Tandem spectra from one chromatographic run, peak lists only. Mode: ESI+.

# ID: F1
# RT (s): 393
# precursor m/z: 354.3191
mz Height
102.030 23
141.107 4
147.080 27
149.153 16
150.103 12
180.095 26
230.145 16
240.145 5
255.135 17
304.176 15
312.277 13
313.300 19
314.302 20
314.937 8
331.270 25
331.305 100
332.219 5
332.308 15
337.655 12
354.320 61
//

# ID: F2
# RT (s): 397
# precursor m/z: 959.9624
mz Height
209.906 15
455.222 11
505.872 12
523.898 15
606.499 7
622.991 14
657.116 11
658.908 15
758.002 15
776.704 10
847.502 6
862.150 24
896.979 5
915.949 10
919.021 10
957.975 7
958.024 14
959.961 100
//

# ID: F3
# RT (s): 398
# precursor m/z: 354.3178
mz Height
80.949 11
85.045 6
117.078 8
154.109 11
181.106 9
222.059 8
230.138 18
261.236 11
268.246 9
270.907 16
281.151 7
288.229 9
312.266 7
313.268 11
313.300 7
313.932 2
330.760 7
331.266 11
331.301 100
332.294 11
333.306 8
//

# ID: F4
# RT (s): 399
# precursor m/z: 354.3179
mz Height
95.016 23
99.064 12
113.082 15
227.127 17
234.077 11
264.166 12
293.260 3
296.295 10
313.289 20
314.291 7
331.300 100
332.306 40
333.947 3
349.312 13
352.719 6
//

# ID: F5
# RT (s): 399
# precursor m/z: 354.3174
mz Height
129.079 9
149.081 14
167.122 8
172.105 4
216.925 6
235.217 6
240.067 6
295.222 8
296.258 8
313.293 7
331.227 8
331.300 100
332.235 10
332.307 41
333.292 6
349.322 9
350.317 6
351.311 5
354.320 62
//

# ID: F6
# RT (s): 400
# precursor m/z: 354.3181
mz Height
117.074 16
147.086 11
153.160 14
182.002 11
194.113 18
205.160 9
218.911 12
230.146 23
288.926 17
295.189 10
295.289 18
311.124 10
313.285 13
315.153 4
331.304 78
332.253 14
332.303 35
339.337 11
354.321 100
//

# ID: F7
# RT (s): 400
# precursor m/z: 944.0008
mz Height
117.094 19
233.175 17
291.217 13
296.866 5
315.039 10
349.262 7
465.343 12
581.779 6
659.091 3
680.463 11
680.631 8
743.955 9
832.660 3
870.214 11
938.340 7
941.263 6
943.987 100
//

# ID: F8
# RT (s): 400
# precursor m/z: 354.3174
mz Height
99.061 16
117.076 16
174.992 12
177.104 14
231.142 15
243.862 17
291.077 6
313.286 34
314.280 15
331.235 21
331.302 100
332.309 35
338.159 16
//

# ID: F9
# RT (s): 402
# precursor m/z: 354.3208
mz Height
96.011 9
99.059 12
117.073 9
173.129 13
222.056 10
230.143 7
254.138 7
267.115 5
294.205 6
295.289 12
313.293 58
314.174 10
314.235 12
314.298 13
315.189 12
331.303 100
332.308 24
349.315 10
352.292 8
//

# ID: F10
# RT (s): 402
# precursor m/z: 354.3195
mz Height
95.018 16
100.064 21
117.073 14
131.090 34
142.112 10
158.107 21
187.153 11
193.156 18
225.071 12
240.070 20
249.250 14
251.274 22
253.275 10
258.889 12
263.077 14
266.238 17
267.259 19
271.969 22
302.142 17
325.214 15
331.303 80
332.283 16
332.311 13
333.302 17
349.333 15
354.322 100
//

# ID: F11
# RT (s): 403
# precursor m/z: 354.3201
mz Height
103.043 13
113.034 18
148.085 16
183.099 14
222.055 23
263.214 5
267.232 15
295.288 19
313.289 12
314.306 21
330.877 20
331.250 12
331.304 100
332.297 21
332.326 15
333.308 17
333.363 4
354.318 67
//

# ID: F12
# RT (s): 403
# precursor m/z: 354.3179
mz Height
117.072 12
228.097 7
237.197 10
275.239 3
292.257 10
313.303 10
331.303 97
332.260 8
332.307 19
333.278 7
333.323 6
334.398 3
349.308 14
350.312 7
354.322 100
//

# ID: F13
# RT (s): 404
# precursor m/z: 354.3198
mz Height
82.945 14
99.065 18
113.080 8
117.067 9
121.053 7
125.077 13
230.110 11
251.277 13
285.261 12
289.264 8
293.272 4
295.289 7
312.750 5
313.291 35
331.260 11
331.304 100
332.304 17
336.715 3
354.317 88
//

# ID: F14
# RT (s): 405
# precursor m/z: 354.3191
mz Height
99.061 11
113.074 14
123.122 17
148.079 25
226.957 14
289.248 13
295.267 5
313.300 48
314.291 16
318.059 15
331.233 13
331.301 100
331.374 5
332.328 13
349.305 23
354.323 90
//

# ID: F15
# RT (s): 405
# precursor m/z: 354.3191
mz Height
95.014 22
99.047 19
107.047 25
111.059 20
117.075 5
127.093 25
129.079 25
131.063 14
150.100 14
183.160 19
191.142 16
231.152 8
271.125 5
313.276 19
314.293 7
331.268 22
331.301 100
331.912 26
332.299 19
333.311 31
349.300 9
354.316 78
//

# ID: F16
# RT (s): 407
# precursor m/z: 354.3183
mz Height
97.103 29
101.043 23
157.104 12
159.073 17
199.028 17
215.174 11
222.048 26
230.140 12
232.218 27
247.251 5
295.285 20
311.274 10
313.180 20
313.260 31
313.298 16
315.297 27
331.312 63
332.307 36
350.311 19
354.319 100
//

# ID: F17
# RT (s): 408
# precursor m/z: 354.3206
mz Height
99.062 13
117.075 17
127.092 23
129.161 6
156.090 14
230.139 18
313.290 17
315.202 11
331.265 15
331.306 100
332.298 31
332.327 46
354.319 73
//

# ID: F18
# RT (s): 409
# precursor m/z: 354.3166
mz Height
111.119 18
124.042 34
127.093 26
131.084 16
153.086 30
163.118 17
164.930 8
218.921 22
251.009 19
295.251 16
313.292 17
331.300 100
332.288 19
//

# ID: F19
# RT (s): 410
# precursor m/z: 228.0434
mz Height
192.144 46
201.094 24
226.132 23
228.045 100
//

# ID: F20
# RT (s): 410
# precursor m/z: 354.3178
mz Height
100.068 18
111.107 7
113.079 12
117.078 13
145.106 15
153.109 15
167.180 10
229.197 13
313.294 34
331.302 100
332.265 7
332.305 55
333.311 16
334.236 10
350.324 9
351.277 8
354.320 93
//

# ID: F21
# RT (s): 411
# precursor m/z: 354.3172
mz Height
95.015 28
99.062 12
121.074 28
131.085 15
147.088 19
222.053 11
230.159 4
253.284 10
276.002 19
298.232 12
313.294 30
314.289 26
329.277 14
331.306 75
331.356 7
332.298 50
333.303 14
334.316 6
349.327 18
352.318 12
354.320 100
//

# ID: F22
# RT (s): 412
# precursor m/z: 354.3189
mz Height
77.004 11
95.017 13
99.049 2
101.038 6
113.068 6
117.070 11
131.087 10
147.090 6
149.097 7
166.098 9
213.134 6
238.920 6
251.265 5
271.243 9
313.290 18
313.715 3
314.223 4
327.144 3
329.276 5
331.302 50
331.377 3
331.918 2
332.302 17
333.306 9
349.313 5
350.297 9
354.318 100
//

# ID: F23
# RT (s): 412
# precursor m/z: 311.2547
mz Height
174.018 15
237.101 15
269.285 15
289.028 8
294.269 13
311.253 100
//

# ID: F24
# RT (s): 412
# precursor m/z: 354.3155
mz Height
113.081 14
117.074 21
149.104 23
187.152 28
255.214 10
275.242 20
283.244 25
296.291 16
308.293 34
313.292 100
331.305 95
333.308 22
354.314 89
//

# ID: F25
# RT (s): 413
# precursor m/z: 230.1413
mz Height
229.047 9
229.064 16
230.139 100
230.243 24
//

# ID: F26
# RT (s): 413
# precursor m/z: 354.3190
mz Height
89.046 29
95.016 18
95.035 16
110.060 26
111.063 17
117.071 5
131.088 29
141.120 18
147.082 16
147.100 19
163.113 24
170.070 24
231.139 24
232.150 10
313.284 14
330.672 14
331.303 100
332.300 62
349.311 12
354.319 86
//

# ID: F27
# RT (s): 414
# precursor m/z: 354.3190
mz Height
121.069 9
131.089 23
179.105 9
197.083 8
230.120 4
233.196 10
261.209 8
263.135 4
294.274 9
313.298 12
314.287 18
315.304 8
318.196 9
319.298 6
323.095 10
331.305 100
332.302 13
332.333 10
334.312 6
349.306 8
354.317 94
//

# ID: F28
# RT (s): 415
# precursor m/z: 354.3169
mz Height
93.038 11
95.020 9
117.071 6
131.087 9
141.108 2
154.925 4
181.128 7
220.883 9
226.945 5
312.128 8
313.292 21
331.261 9
331.302 100
332.280 7
332.312 16
342.277 4
349.326 4
350.303 9
354.319 45
//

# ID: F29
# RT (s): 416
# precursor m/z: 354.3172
mz Height
99.061 16
101.040 40
125.135 20
127.083 24
149.073 19
254.289 10
257.230 11
281.254 6
313.181 13
313.296 53
314.287 13
331.307 100
332.251 13
332.290 22
349.304 13
354.320 94
//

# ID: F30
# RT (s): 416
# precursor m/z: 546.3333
mz Height
161.019 19
252.138 10
255.184 30
263.045 54
319.079 17
319.111 32
320.146 27
375.158 51
376.058 15
376.173 15
431.232 32
487.300 100
488.297 54
509.271 14
//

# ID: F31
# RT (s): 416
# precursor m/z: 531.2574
mz Height
129.098 21
177.113 13
200.976 19
268.185 14
341.206 10
353.266 14
376.201 9
431.238 10
432.234 10
488.287 4
512.380 4
515.237 8
516.223 10
531.259 100
//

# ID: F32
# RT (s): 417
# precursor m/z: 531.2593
mz Height
319.107 25
326.831 20
431.231 38
468.208 9
487.287 30
488.302 20
515.223 9
531.259 100
//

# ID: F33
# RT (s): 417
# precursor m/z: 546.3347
mz Height
173.110 12
221.140 13
247.159 4
263.045 17
273.256 17
287.010 11
300.010 11
311.260 35
319.103 21
320.111 10
375.090 15
375.174 57
376.176 32
431.249 14
487.297 100
488.295 38
509.287 40
//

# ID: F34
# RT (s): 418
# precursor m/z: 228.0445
mz Height
175.140 18
187.111 25
188.117 20
200.047 35
228.047 100
//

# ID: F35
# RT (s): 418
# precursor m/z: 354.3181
mz Height
97.046 10
111.063 11
127.090 27
129.077 12
131.089 6
235.230 8
286.256 7
313.243 8
313.297 10
314.300 12
315.297 8
326.062 13
331.303 90
332.263 3
332.301 21
333.291 12
335.298 9
349.312 16
354.315 100
//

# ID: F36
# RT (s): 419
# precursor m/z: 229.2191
mz Height
89.053 22
107.965 16
117.840 6
118.072 6
121.103 23
166.922 12
181.099 23
211.204 20
229.216 100
//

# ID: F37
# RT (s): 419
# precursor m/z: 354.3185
mz Height
94.032 8
95.014 14
119.056 16
124.082 13
147.065 13
149.099 11
167.103 8
167.180 8
183.111 15
222.059 20
223.065 11
258.127 11
313.295 37
315.025 12
320.272 12
326.882 14
331.201 12
331.251 14
331.306 55
332.312 14
333.312 6
349.218 12
349.310 29
354.315 100
//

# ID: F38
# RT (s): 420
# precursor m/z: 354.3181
mz Height
95.014 18
113.076 17
131.074 15
145.103 16
147.079 16
161.010 18
175.114 12
292.970 12
295.269 11
313.295 32
314.296 25
331.306 79
332.311 27
333.293 7
335.288 7
337.245 9
354.315 100
//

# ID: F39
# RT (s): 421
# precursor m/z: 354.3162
mz Height
95.081 11
107.064 12
117.079 6
131.086 13
229.170 7
230.138 6
275.252 6
285.181 7
303.195 6
313.296 16
331.304 100
332.299 29
339.206 5
351.025 8
354.321 50
//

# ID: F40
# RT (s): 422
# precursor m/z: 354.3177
mz Height
97.069 9
99.063 7
111.056 6
147.082 12
148.086 5
163.115 7
172.959 4
211.091 9
226.957 10
230.134 12
311.042 8
312.299 9
313.290 25
314.294 17
331.296 100
331.382 2
332.030 2
332.305 34
339.291 5
349.321 5
352.124 7
354.316 73
//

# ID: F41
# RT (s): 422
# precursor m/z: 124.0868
mz Height
124.059 14
124.084 100
//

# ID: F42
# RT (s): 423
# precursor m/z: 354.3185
mz Height
83.085 15
90.974 4
99.062 10
101.068 13
113.135 10
117.070 10
121.072 11
176.970 9
177.133 9
221.226 4
295.282 6
303.190 7
313.297 16
314.292 6
331.299 100
332.219 9
332.302 34
333.307 11
349.309 10
//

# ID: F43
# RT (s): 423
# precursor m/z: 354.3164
mz Height
97.047 14
101.042 13
113.068 10
127.097 8
131.083 11
149.087 11
164.116 12
175.120 13
222.060 17
245.232 7
253.282 12
265.234 6
296.303 11
308.303 10
313.296 17
331.133 4
331.300 71
332.310 20
349.310 12
350.306 9
354.317 100
//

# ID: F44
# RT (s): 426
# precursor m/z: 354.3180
mz Height
75.030 16
95.018 26
100.065 16
113.082 8
117.068 6
167.178 13
226.952 11
230.142 14
313.290 33
314.279 8
329.277 6
331.218 12
331.239 14
331.304 94
332.304 21
333.305 11
346.715 10
349.312 10
354.322 100
//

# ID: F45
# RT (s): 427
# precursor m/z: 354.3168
mz Height
95.020 11
99.063 11
121.067 12
149.101 13
243.217 11
313.293 14
314.288 14
331.304 100
332.302 46
351.288 10
//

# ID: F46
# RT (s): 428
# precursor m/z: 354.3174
mz Height
107.055 13
117.076 13
131.090 18
139.096 15
147.083 17
161.094 10
222.049 9
295.185 17
295.277 7
313.292 32
331.305 71
332.295 17
338.063 3
338.359 10
349.329 6
349.373 8
352.304 6
354.314 100
//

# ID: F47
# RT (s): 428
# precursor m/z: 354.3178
mz Height
97.048 8
99.064 8
100.067 11
147.085 6
148.097 10
149.081 6
216.927 4
222.277 6
231.125 6
237.146 7
296.283 3
297.074 6
313.022 4
313.291 17
314.294 4
331.252 5
331.303 83
332.303 25
333.305 7
338.332 4
349.275 6
354.316 100
//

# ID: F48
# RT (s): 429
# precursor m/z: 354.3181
mz Height
81.000 7
95.018 8
111.060 4
113.078 10
114.076 7
117.072 6
127.068 8
147.081 6
158.960 9
164.917 8
181.070 2
222.058 7
253.270 4
259.210 4
295.285 7
313.250 6
313.292 19
314.290 10
315.287 3
331.302 100
331.724 2
332.310 19
333.313 6
338.337 17
349.332 9
351.307 5
354.313 75
//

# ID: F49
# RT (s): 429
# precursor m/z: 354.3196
mz Height
93.034 11
99.067 11
111.113 11
117.072 9
127.081 11
131.086 13
135.082 11
147.088 17
148.080 11
153.159 12
163.068 7
175.112 9
181.192 10
216.924 12
222.062 9
293.155 5
295.272 10
313.296 29
314.291 10
321.339 7
331.300 69
332.301 14
338.331 7
350.311 10
352.274 9
354.315 100
//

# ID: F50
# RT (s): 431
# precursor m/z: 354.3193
mz Height
75.025 11
77.007 10
95.015 11
99.046 9
99.064 22
101.042 6
113.076 8
117.069 4
121.062 9
132.096 10
139.149 3
161.083 9
165.095 13
225.206 4
230.141 10
264.056 3
296.284 6
313.293 13
331.305 86
331.713 3
332.307 23
333.054 3
333.302 12
349.323 11
354.321 100
//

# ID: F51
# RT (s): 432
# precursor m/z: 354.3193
mz Height
97.107 9
99.061 8
105.053 8
117.064 14
117.080 10
119.054 11
131.088 10
195.198 9
230.143 5
262.227 10
269.231 10
279.138 3
295.251 9
295.267 8
296.297 9
311.271 8
313.292 44
331.308 83
332.305 23
333.302 17
349.312 24
350.312 10
351.313 6
352.235 8
354.320 100
//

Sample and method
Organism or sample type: Staphylococcus aureus
Instrument: maXis
Study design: Staphylococcus aureus isolates were obtained from patients with atopic dermatitis, from lesional and nonlesional skin sites. Extracts were analysed by LC-MS/MS to profile the metabolites of the isolates.
Extract: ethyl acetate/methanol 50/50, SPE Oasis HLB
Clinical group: atopic dermatitis
Material: bacterial isolate extract
Title: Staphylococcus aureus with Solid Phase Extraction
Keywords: metabolomics, LC-MS
Accession: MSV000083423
